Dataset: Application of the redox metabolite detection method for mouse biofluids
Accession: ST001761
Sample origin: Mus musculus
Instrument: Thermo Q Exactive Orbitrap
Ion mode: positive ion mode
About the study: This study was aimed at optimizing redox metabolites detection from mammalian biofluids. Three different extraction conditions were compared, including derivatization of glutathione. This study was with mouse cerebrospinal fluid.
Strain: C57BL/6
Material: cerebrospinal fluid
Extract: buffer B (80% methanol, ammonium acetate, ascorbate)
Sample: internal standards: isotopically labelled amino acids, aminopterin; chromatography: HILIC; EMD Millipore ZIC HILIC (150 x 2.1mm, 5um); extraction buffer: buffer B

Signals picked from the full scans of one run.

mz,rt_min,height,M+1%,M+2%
184.181,8.96,2.2e4,-,-
127.112,8.96,2.2e4,-,-
323.000,8.99,7.6e4,-,-
180.086,8.99,6.7e4,-,-
407.076,8.99,6.6e4,-,-
386.145,8.99,6.4e4,-,-
132.116,8.99,4.7e4,-,-
132.068,8.99,3.8e4,-,-
219.017,8.99,3.1e4,-,-
101.107,8.99,3.1e4,-,-
221.003,8.99,3.1e4,-,-
197.154,8.99,2.8e4,-,-
414.177,8.99,2.3e4,-,-
428.010,8.99,2.3e4,-,-
385.003,9.01,6.8e4,-,-
132.118,9.01,6.1e4,-,-
469.078,9.01,4.2e4,-,-
637.003,9.01,2.7e4,-,-
132.087,9.01,2.5e4,-,-
116.107,9.01,2.5e4,-,-
279.038,9.01,2.3e4,-,-
476.198,9.01,2.2e4,-,-
289.273,9.01,2.2e4,-,-
533.387,9.01,2.0e4,-,-
227.200,9.01,1.6e4,-,-
494.078,9.04,4.6e4,-,-
122.060,9.04,3.4e4,-,-
336.310,9.04,2.9e4,-,-
325.036,9.04,2.5e4,-,-
140.118,9.04,2.1e4,-,-
91.054,9.04,2.1e4,-,-
388.048,9.06,2.5e4,-,-
462.957,9.06,2.3e4,-,-
665.936,9.06,1.8e4,-,-
348.070,9.09,6.3e4,-,-
378.979,9.09,5.4e4,-,-
344.032,9.09,4.0e4,-,-
273.009,9.09,3.9e4,-,-
126.055,9.09,3.1e4,-,-
79.021,9.09,2.8e4,-,-
280.162,9.09,2.6e4,-,-
126.066,9.09,2.2e4,-,-
539.163,9.09,2.2e4,-,-
212.164,9.09,1.9e4,-,-
615.022,9.11,6.6e4,-,-
587.972,9.11,5.1e4,-,-
187.993,9.11,4.4e4,-,-
130.039,9.11,3.5e4,-,-
183.101,9.11,3.3e4,-,-
211.169,9.11,3.2e4,-,-
193.122,9.11,3.1e4,-,-
454.022,9.11,3.0e4,-,-
309.226,9.11,2.9e4,-,-
152.070,9.11,2.0e4,-,-
649.969,9.14,7.8e4,-,-
394.016,9.14,5.4e4,-,-
147.063,9.14,4.2e4,-,-
155.118,9.14,4.0e4,-,-
223.063,9.14,4.0e4,-,-
186.185,9.14,3.5e4,-,-
574.079,9.14,3.0e4,-,-
316.982,9.14,3.0e4,-,-
172.141,9.14,3.0e4,-,-
460.007,9.14,2.7e4,-,-
169.086,9.14,2.5e4,-,-
200.201,9.14,2.3e4,-,-
291.252,9.14,2.3e4,-,-
108.081,9.14,1.7e4,-,-
247.956,9.16,6.3e4,-,-
378.039,9.16,6.0e4,-,-
456.949,9.16,5.6e4,-,-
356.057,9.16,4.8e4,-,-
349.108,9.16,4.6e4,-,-
98.984,9.16,4.4e4,-,-
304.113,9.16,3.7e4,-,-
367.149,9.16,3.4e4,-,-
405.299,9.16,3.3e4,-,-
516.019,9.16,3.2e4,-,-
118.068,9.16,2.9e4,-,-
332.005,9.16,2.8e4,-,-
191.110,9.16,2.6e4,-,-
116.016,9.16,2.6e4,-,-
85.052,9.16,2.6e4,-,-
99.055,9.16,2.4e4,-,-
316.042,9.16,2.1e4,-,-
760.217,9.16,2.0e4,-,-
130.089,9.19,8.1e4,-,-
185.960,9.19,2.8e4,-,-
577.412,9.19,2.5e4,-,-
170.117,9.19,2.4e4,-,-
422.337,9.19,2.3e4,-,-
609.026,9.21,5.5e4,-,-
82.014,9.21,5.0e4,-,-
203.183,9.21,4.6e4,-,-
220.182,9.21,3.8e4,-,-
535.264,9.21,3.1e4,-,-
372.034,9.21,3.0e4,-,-
116.070,9.21,2.2e4,-,-
137.096,9.21,2.2e4,-,-
231.158,9.21,2.2e4,-,-
284.294,9.21,1.9e4,-,-
147.067,9.24,8.0e4,-,-
130.009,9.24,6.3e4,-,-
292.041,9.24,5.8e4,-,-
147.065,9.24,5.2e4,-,-
472.339,9.24,5.0e4,-,-
147.088,9.24,4.9e4,-,-
267.076,9.24,4.4e4,-,-
189.123,9.24,4.0e4,-,-
562.066,9.24,3.8e4,-,-
499.143,9.24,3.7e4,-,-
685.201,9.24,3.7e4,-,-
112.039,9.24,3.4e4,-,-
546.090,9.24,3.1e4,-,-
293.145,9.24,2.9e4,-,-
400.253,9.24,2.8e4,-,-
308.018,9.24,2.7e4,-,-
621.438,9.24,2.6e4,-,-
247.035,9.24,2.4e4,-,-
600.519,9.24,2.1e4,-,-
234.149,9.24,1.8e4,-,-
147.029,9.26,7.2e4,-,-
249.108,9.26,7.1e4,-,-
130.011,9.26,7.0e4,-,-
85.048,9.26,6.7e4,-,-
521.125,9.26,5.8e4,-,-
252.123,9.26,3.2e4,-,-
132.102,9.26,3.1e4,-,-
130.060,9.26,3.0e4,-,-
131.085,9.26,2.7e4,-,-
614.481,9.26,2.7e4,-,-
142.086,9.26,2.6e4,-,-
127.050,9.26,2.3e4,-,-
369.019,9.26,2.2e4,-,-
278.247,9.26,2.2e4,-,-
170.055,9.29,6.0e4,-,-
98.984,9.29,5.3e4,-,-
505.147,9.29,4.3e4,-,-
169.051,9.29,4.3e4,-,-
568.084,9.29,4.0e4,-,-
169.053,9.29,3.7e4,-,-
203.143,9.29,3.6e4,-,-
193.058,9.29,3.6e4,-,-
217.107,9.29,3.1e4,-,-
336.310,9.29,3.0e4,-,-
178.058,9.29,2.8e4,-,-
332.999,9.29,2.8e4,-,-
147.097,9.29,2.6e4,-,-
120.089,9.29,2.5e4,-,-
157.086,9.29,2.2e4,-,-
527.142,9.31,4.7e4,-,-
113.071,9.31,3.7e4,-,-
187.030,9.31,3.5e4,-,-
125.037,9.31,3.4e4,-,-
468.389,9.31,3.2e4,-,-
174.087,9.31,3.2e4,-,-
405.299,9.31,3.1e4,-,-
181.122,9.31,2.8e4,-,-
374.062,9.31,2.7e4,-,-
115.075,9.31,2.6e4,-,-
122.060,9.31,2.6e4,-,-
172.097,9.31,2.6e4,-,-
557.245,9.31,2.6e4,-,-
268.190,9.31,2.5e4,-,-
375.055,9.31,2.1e4,-,-
588.446,9.31,1.9e4,-,-
277.179,9.31,1.9e4,-,-
170.165,9.31,1.9e4,-,-
209.038,9.34,6.4e4,-,-
225.016,9.34,6.2e4,-,-
146.092,9.34,5.0e4,-,-
133.061,9.34,4.9e4,-,-
266.042,9.34,4.3e4,-,-
231.033,9.34,4.0e4,-,-
246.997,9.34,3.0e4,-,-
185.117,9.34,2.8e4,-,-
358.979,9.34,2.7e4,-,-
226.097,9.34,2.6e4,-,-
188.129,9.34,2.5e4,-,-
275.946,9.34,2.4e4,-,-
460.269,9.34,2.2e4,-,-
168.138,9.34,2.1e4,-,-
250.050,9.36,6.4e4,-,-
364.121,9.36,6.2e4,-,-
181.008,9.36,4.9e4,-,-
253.014,9.36,4.7e4,-,-
365.105,9.36,4.4e4,-,-
155.043,9.36,4.0e4,-,-
261.144,9.36,3.2e4,-,-
318.986,9.36,3.0e4,-,-
305.097,9.36,2.7e4,-,-
425.287,9.36,2.6e4,-,-
372.065,9.36,2.5e4,-,-
252.159,9.36,2.5e4,-,-
431.384,9.36,2.3e4,-,-
116.016,9.36,2.2e4,-,-
88.112,9.36,1.6e4,-,-
415.042,9.39,4.0e4,-,-
177.025,9.39,3.0e4,-,-
355.284,9.39,2.0e4,-,-
154.086,9.41,2.1e4,-,-
539.163,9.41,1.5e4,-,-
278.124,9.44,6.2e4,-,-
256.092,9.44,4.1e4,-,-
322.910,9.44,3.5e4,-,-
166.046,9.44,2.9e4,-,-
159.149,9.44,2.2e4,-,-
400.305,9.44,2.1e4,-,-
291.252,9.44,1.8e4,-,-
116.071,9.44,1.8e4,-,-
299.085,9.44,1.7e4,-,-
124.112,9.44,1.6e4,-,-
244.932,9.46,3.7e4,-,-
573.490,9.46,2.8e4,-,-
125.038,9.46,2.8e4,-,-
266.914,9.46,2.3e4,-,-
191.066,9.46,2.0e4,-,-
374.903,9.46,1.9e4,-,-
686.200,9.49,2.8e4,-,-
520.436,9.49,2.7e4,-,-
240.142,9.49,2.4e4,-,-
181.122,9.49,2.1e4,-,-
212.164,9.49,1.9e4,-,-
198.001,9.49,1.6e4,-,-
400.887,9.51,2.0e4,-,-
218.936,9.51,2.0e4,-,-
130.933,9.51,1.7e4,-,-
164.128,9.51,1.6e4,-,-
235.154,9.51,1.6e4,-,-
239.128,9.54,2.4e4,-,-
128.071,9.54,2.3e4,-,-
159.065,9.54,2.1e4,-,-
182.024,9.54,1.9e4,-,-
384.114,9.56,4.2e4,-,-
213.048,9.59,4.0e4,-,-
180.159,9.59,3.0e4,-,-
111.055,9.59,2.2e4,-,-
512.415,9.59,2.2e4,-,-
200.172,9.59,1.9e4,-,-
263.073,9.61,5.6e4,-,-
183.102,9.61,2.9e4,-,-
183.989,9.61,2.3e4,-,-
183.138,9.61,1.8e4,-,-
126.091,9.61,1.8e4,-,-
311.935,9.61,1.8e4,-,-
223.096,9.61,1.8e4,-,-
314.146,9.61,1.7e4,-,-
168.012,9.64,2.6e4,-,-
107.065,9.64,2.3e4,-,-
237.169,9.64,2.0e4,-,-
198.113,9.64,1.7e4,-,-
220.020,9.66,7.0e4,-,-
249.095,9.66,5.1e4,-,-
131.118,9.66,3.0e4,-,-
125.038,9.66,2.8e4,-,-
187.133,9.66,2.3e4,-,-
225.196,9.66,2.0e4,-,-
192.024,9.66,1.7e4,-,-
221.138,9.66,1.6e4,-,-
205.971,9.69,4.0e4,-,-
318.079,9.69,3.8e4,-,-
493.349,9.69,3.8e4,-,-
521.381,9.69,3.6e4,-,-
131.086,9.69,3.2e4,-,-
255.978,9.69,2.2e4,-,-
214.032,9.69,2.0e4,-,-
127.050,9.69,1.7e4,-,-
79.043,9.69,1.5e4,-,-
154.021,9.71,7.0e4,-,-
153.071,9.71,4.1e4,-,-
189.994,9.71,2.6e4,-,-
445.119,9.71,2.5e4,-,-
289.953,9.71,2.4e4,-,-
89.055,9.71,2.3e4,-,-
425.287,9.71,1.9e4,-,-
159.100,9.71,1.8e4,-,-
255.029,9.71,1.8e4,-,-
457.157,9.71,1.5e4,-,-
124.041,9.74,3.2e4,-,-
88.039,9.74,2.7e4,-,-
261.121,9.74,2.2e4,-,-
432.237,9.74,1.7e4,-,-
550.217,9.77,2.4e4,-,-
191.128,9.77,2.0e4,-,-
143.070,9.77,1.7e4,-,-
173.117,9.77,1.5e4,-,-
374.903,9.79,2.3e4,-,-
125.107,9.79,2.1e4,-,-
316.188,9.79,2.0e4,-,-
74.099,9.82,3.0e4,-,-
138.055,9.82,2.5e4,-,-
336.310,9.82,2.0e4,-,-
197.008,9.82,1.9e4,-,-
206.003,9.84,3.7e4,-,-
164.136,9.84,2.5e4,-,-
92.046,9.84,1.9e4,-,-
87.044,9.84,1.9e4,-,-
278.902,9.84,1.9e4,-,-
476.198,9.84,1.8e4,-,-
234.148,9.84,1.7e4,-,-
157.028,9.84,1.6e4,-,-
200.172,9.84,1.5e4,-,-
205.001,9.87,6.5e4,-,-
206.055,9.87,2.3e4,-,-
244.993,9.87,2.3e4,-,-
121.101,9.87,1.8e4,-,-
108.081,9.87,1.6e4,-,-
236.897,9.87,1.6e4,-,-
179.128,9.87,1.5e4,-,-
125.038,9.89,2.9e4,-,-
240.010,9.89,2.1e4,-,-
198.001,9.89,2.1e4,-,-
293.174,9.89,1.9e4,-,-
129.091,9.89,1.5e4,-,-
140.118,9.92,2.4e4,-,-
178.009,9.92,2.1e4,-,-
133.101,9.92,1.8e4,-,-
539.163,9.92,1.7e4,-,-
588.446,9.92,1.7e4,-,-
193.008,9.94,7.5e4,-,-
210.196,9.94,7.1e4,-,-
399.144,9.94,6.6e4,-,-
173.021,9.94,5.3e4,-,-
157.133,9.94,4.9e4,-,-
216.985,9.94,4.8e4,-,-
214.059,9.94,4.2e4,-,-
473.188,9.94,3.8e4,-,-
220.067,9.94,2.6e4,-,-
141.066,9.94,2.6e4,-,-
206.987,9.94,2.6e4,-,-
512.415,9.94,1.9e4,-,-
116.002,9.94,1.7e4,-,-
124.112,9.94,1.5e4,-,-
227.127,9.94,1.4e4,-,-
111.092,9.97,7.6e4,-,-
182.165,9.97,6.1e4,-,-
195.003,9.97,4.5e4,-,-
167.154,9.97,3.3e4,-,-
113.071,9.97,2.9e4,-,-
228.969,9.97,2.4e4,-,-
203.143,9.97,2.3e4,-,-
169.086,9.97,2.3e4,-,-
145.170,9.97,2.2e4,-,-
136.076,9.97,1.8e4,-,-
266.914,9.97,1.8e4,-,-
520.435,9.97,1.7e4,-,-
159.157,9.97,1.6e4,-,-
98.984,9.99,4.4e4,-,-
183.149,9.99,2.9e4,-,-
236.998,10.03,5.8e4,-,-
215.034,10.03,2.2e4,-,-
213.185,10.03,2.2e4,-,-
425.287,10.03,1.6e4,-,-
374.062,10.03,1.5e4,-,-
263.111,10.06,6.5e4,-,-
184.181,10.06,5.8e4,-,-
140.959,10.06,3.7e4,-,-
166.065,10.06,2.9e4,-,-
223.118,10.06,2.6e4,-,-
110.071,10.06,2.3e4,-,-
170.129,10.06,2.3e4,-,-
189.148,10.06,2.2e4,-,-
159.149,10.06,2.0e4,-,-
400.253,10.06,1.5e4,-,-
120.065,10.10,6.1e4,-,-
216.014,10.10,5.0e4,-,-
221.998,10.10,4.6e4,-,-
265.992,10.10,3.5e4,-,-
243.980,10.10,3.3e4,-,-
320.082,10.10,3.0e4,-,-
314.008,10.10,2.6e4,-,-
198.112,10.10,1.9e4,-,-
292.026,10.10,1.9e4,-,-
227.200,10.10,1.8e4,-,-
127.050,10.10,1.7e4,-,-
298.100,10.14,7.9e4,-,-
234.024,10.14,4.1e4,-,-
232.016,10.14,3.9e4,-,-
237.996,10.14,3.6e4,-,-
196.980,10.14,2.5e4,-,-
239.127,10.14,2.4e4,-,-
185.117,10.14,2.3e4,-,-
237.169,10.14,2.1e4,-,-
132.077,10.17,8.2e4,-,-
188.053,10.17,5.8e4,-,-
173.153,10.17,3.0e4,-,-
374.903,10.17,2.3e4,-,-
278.268,10.17,2.3e4,-,-
136.076,10.17,1.9e4,-,-
118.050,10.17,1.7e4,-,-
114.066,10.17,1.7e4,-,-
226.009,10.17,1.5e4,-,-
141.051,10.21,7.5e4,-,-
234.917,10.21,7.4e4,-,-
186.944,10.21,6.7e4,-,-
96.957,10.21,4.3e4,-,-
127.112,10.21,2.5e4,-,-
272.009,10.21,2.4e4,-,-
131.118,10.21,2.4e4,-,-
138.091,10.21,2.1e4,-,-
